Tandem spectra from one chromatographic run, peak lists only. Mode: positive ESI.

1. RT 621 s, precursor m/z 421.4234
180.9910/100
362.3796/49
421.4215/48
152.9946/47
418.4043/41
162.9795/36
93.0695/35
107.0860/34
419.4068/33
336.3289/30

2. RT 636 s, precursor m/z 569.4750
569.4755/100
429.3719/1
165.0907/1
567.4325/1

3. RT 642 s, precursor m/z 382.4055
382.4041/100
147.1192/10
149.1350/8
161.1315/7
109.1000/6
189.0066/6
173.1343/6
107.0854/4
119.0841/4

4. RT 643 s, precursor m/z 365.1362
365.1362/100
243.1015/8

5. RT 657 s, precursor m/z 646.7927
232.1144/100
505.3337/96
447.2919/79
337.1032/77
117.0922/65
621.4200/65
563.3795/59
174.0713/54
467.3066/49
203.0894/45

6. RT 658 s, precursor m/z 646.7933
232.1162/100
337.1053/100
155.0791/70
203.0931/65
117.0896/53
621.4240/51
261.1357/47
447.2936/46
563.3798/45
409.2687/41

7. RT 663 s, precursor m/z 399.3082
399.3085/100
396.4211/24
397.4219/10
95.0847/7
161.1328/6
147.1181/5
173.1323/5
117.9583/4
159.1199/4
133.1034/4

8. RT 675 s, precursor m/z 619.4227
540.0067/100
337.1678/72
477.9890/44
339.1647/34
558.0201/33
475.9948/20
455.9901/19
189.0075/18
393.9732/16
239.0567/13

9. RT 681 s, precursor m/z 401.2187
399.3078/100
352.6809/19
353.6814/11
248.0721/8
353.1820/6
325.1507/5

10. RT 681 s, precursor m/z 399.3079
399.3099/100
352.6795/15
147.1200/7
264.1021/6
353.1803/6
191.1399/5
353.6765/4

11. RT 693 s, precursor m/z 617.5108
617.5122/100
540.0026/19
477.9917/8
558.0117/7
415.9739/6
475.9910/5
331.9562/4
413.9764/4
95.0851/4
455.9779/4

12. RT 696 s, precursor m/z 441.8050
389.1684/100
315.0938/59
439.5054/47
179.0679/44
333.1078/36

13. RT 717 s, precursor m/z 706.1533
706.1525/100
365.1368/35
447.2992/12
467.3000/10
117.0926/9
563.3690/8
389.2515/8
313.2011/8
525.3447/7
331.2094/7

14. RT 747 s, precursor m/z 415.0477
149.0600/100
283.0256/31
105.0333/30
238.9992/16
212.9835/13
150.9831/9
195.0091/9
230.9962/6
150.0635/6
168.9950/6

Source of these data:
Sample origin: Homo sapiens
Acquired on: maXis
Preparation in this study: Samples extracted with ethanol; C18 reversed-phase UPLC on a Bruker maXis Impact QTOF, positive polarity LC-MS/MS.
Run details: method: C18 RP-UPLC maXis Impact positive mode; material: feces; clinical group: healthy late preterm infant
